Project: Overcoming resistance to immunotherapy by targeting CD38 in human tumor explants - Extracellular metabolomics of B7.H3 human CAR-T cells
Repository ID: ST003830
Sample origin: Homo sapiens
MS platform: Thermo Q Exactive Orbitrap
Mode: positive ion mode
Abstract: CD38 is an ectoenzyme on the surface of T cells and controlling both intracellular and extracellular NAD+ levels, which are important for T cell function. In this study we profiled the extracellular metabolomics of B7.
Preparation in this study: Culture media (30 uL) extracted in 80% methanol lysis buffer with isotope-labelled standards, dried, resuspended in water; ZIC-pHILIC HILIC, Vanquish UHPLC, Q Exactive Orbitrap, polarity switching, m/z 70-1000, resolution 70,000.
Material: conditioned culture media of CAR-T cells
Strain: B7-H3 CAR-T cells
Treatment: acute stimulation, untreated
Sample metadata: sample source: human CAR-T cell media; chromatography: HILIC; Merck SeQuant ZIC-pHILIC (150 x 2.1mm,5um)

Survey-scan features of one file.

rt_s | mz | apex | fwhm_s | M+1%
121 | 476.307 | 5.4e6 | 10 | 39
122 | 335.089 | 1.4e7 | 8 | -
122 | 160.050 | 1.1e7 | 10 | -
122 | 160.052 | 5.0e6 | 7 | -
122 | 114.039 | 3.8e6 | 8 | -
124 | 432.280 | 8.7e6 | 10 | 21
124 | 335.123 | 5.4e6 | 8 | -
125 | 309.127 | 3.1e8 | 8 | 16
125 | 388.254 | 1.5e7 | 8 | 18
125 | 331.109 | 1.0e7 | 9 | 14
125 | 643.226 | 5.6e6 | 9 | 38
125 | 351.101 | 5.1e6 | 11 | -
127 | 228.159 | 8.5e7 | 8 | 13
129 | 344.228 | 1.9e7 | 8 | 14
129 | 427.153 | 1.7e7 | 7 | 22
129 | 380.164 | 3.9e6 | 18 | 17
130 | 300.202 | 1.9e7 | 6 | 13
130 | 283.175 | 1.2e7 | 6 | 14
130 | 198.113 | 6.7e6 | 9 | 10
131 | 190.119 | 4.5e6 | 7 | -
131 | 250.107 | 4.0e6 | 7 | 18
132 | 352.133 | 1.4e8 | 7 | 17
132 | 180.102 | 5.2e7 | 7 | 10
132 | 192.160 | 3.2e7 | 8 | 10
132 | 528.181 | 3.1e7 | 7 | 30
132 | 239.149 | 2.7e7 | 6 | 11
132 | 216.123 | 1.4e7 | 9 | 10
132 | 353.117 | 1.3e7 | 7 | 11
132 | 256.176 | 5.9e6 | 6 | 6
132 | 374.171 | 3.9e6 | 8 | 21
133 | 550.163 | 7.7e6 | 7 | 27
133 | 240.123 | 6.1e6 | 8 | 14
133 | 202.087 | 3.7e6 | 8 | -
135 | 454.111 | 1.1e7 | 7 | 20
137 | 212.095 | 1.9e7 | 29 | 8
139 | 184.061 | 8.3e6 | 14 | 9
140 | 195.123 | 1.5e7 | 16 | 9
143 | 239.066 | 4.9e7 | 23 | 11
143 | 139.123 | 1.4e7 | 12 | 8
143 | 515.170 | 8.4e6 | 45 | 28
143 | 195.077 | 3.6e6 | 22 | -
144 | 114.091 | 9.8e6 | 12 | 8
144 | 213.087 | 7.7e6 | 14 | 20
147 | 178.086 | 1.3e7 | 20 | -
148 | 167.082 | 9.5e7 | 14 | 9
148 | 160.076 | 6.0e7 | 13 | 0
148 | 169.134 | 5.1e7 | 15 | 10
148 | 214.108 | 8.9e6 | 15 | 11
148 | 149.071 | 7.2e6 | 17 | 9
148 | 161.079 | 6.4e6 | 12 | 5
151 | 181.026 | 9.1e6 | 10 | 5
152 | 104.071 | 5.5e6 | 21 | 5
158 | 125.071 | 7.8e6 | 16 | 8
158 | 172.133 | 5.0e6 | 28 | -
159 | 155.118 | 6.6e6 | 15 | 9
160 | 151.097 | 8.9e6 | 13 | 7
163 | 185.092 | 4.8e6 | 29 | 10
163 | 171.077 | 4.7e6 | 15 | 7
165 | 124.063 | 5.0e6 | 14 | 6
166 | 194.081 | 3.2e7 | 23 | 11
169 | 156.066 | 7.0e7 | 21 | 8
169 | 157.050 | 5.2e6 | 10 | 9
169 | 137.071 | 3.8e6 | 29 | 9
170 | 166.098 | 4.2e7 | 16 | 9
170 | 111.055 | 4.6e6 | 10 | 7
173 | 118.086 | 4.6e6 | 47 | -
174 | 202.180 | 3.6e6 | 22 | 12
175 | 79.021 | 1.7e7 | 5 | -
176 | 102.055 | 1.1e7 | 10 | 4
176 | 158.118 | 5.4e6 | 15 | 9
177 | 155.082 | 3.3e7 | 18 | 8
177 | 118.086 | 4.8e6 | 41 | 6
179 | 123.055 | 5.5e8 | 5 | -
179 | 83.060 | 1.2e7 | 12 | 5
180 | 134.081 | 2.8e7 | 13 | 7
181 | 243.097 | 1.4e8 | 16 | 11
181 | 79.021 | 3.2e7 | 9 | 2
182 | 123.055 | 6.8e8 | 5 | 7
183 | 97.076 | 4.5e7 | 5 | -
183 | 167.093 | 3.1e7 | 7 | 8
184 | 124.052 | 5.0e6 | 12 | -
187 | 425.138 | 1.3e7 | 22 | 24
187 | 190.050 | 4.3e6 | 20 | 12
189 | 97.076 | 8.2e7 | 8 | 6
189 | 246.170 | 1.2e7 | 21 | 12
189 | 90.055 | 6.5e6 | 14 | 4
189 | 263.096 | 5.7e6 | 17 | 14
190 | 355.063 | 1.5e8 | 14 | 21
190 | 136.087 | 3.8e6 | 16 | -
191 | 120.066 | 2.1e7 | 15 | 5
192 | 192.087 | 2.2e7 | 13 | 8
194 | 357.059 | 5.6e6 | 14 | 22
195 | 212.103 | 3.3e7 | 23 | 9
195 | 313.103 | 3.9e6 | 14 | -
197 | 113.071 | 2.4e7 | 10 | 6
199 | 187.071 | 4.0e6 | 14 | 9
205 | 204.123 | 7.9e6 | 26 | 10
211 | 207.074 | 3.8e6 | 14 | 8
212 | 185.092 | 9.2e7 | 15 | 9
212 | 167.082 | 8.1e6 | 17 | 8
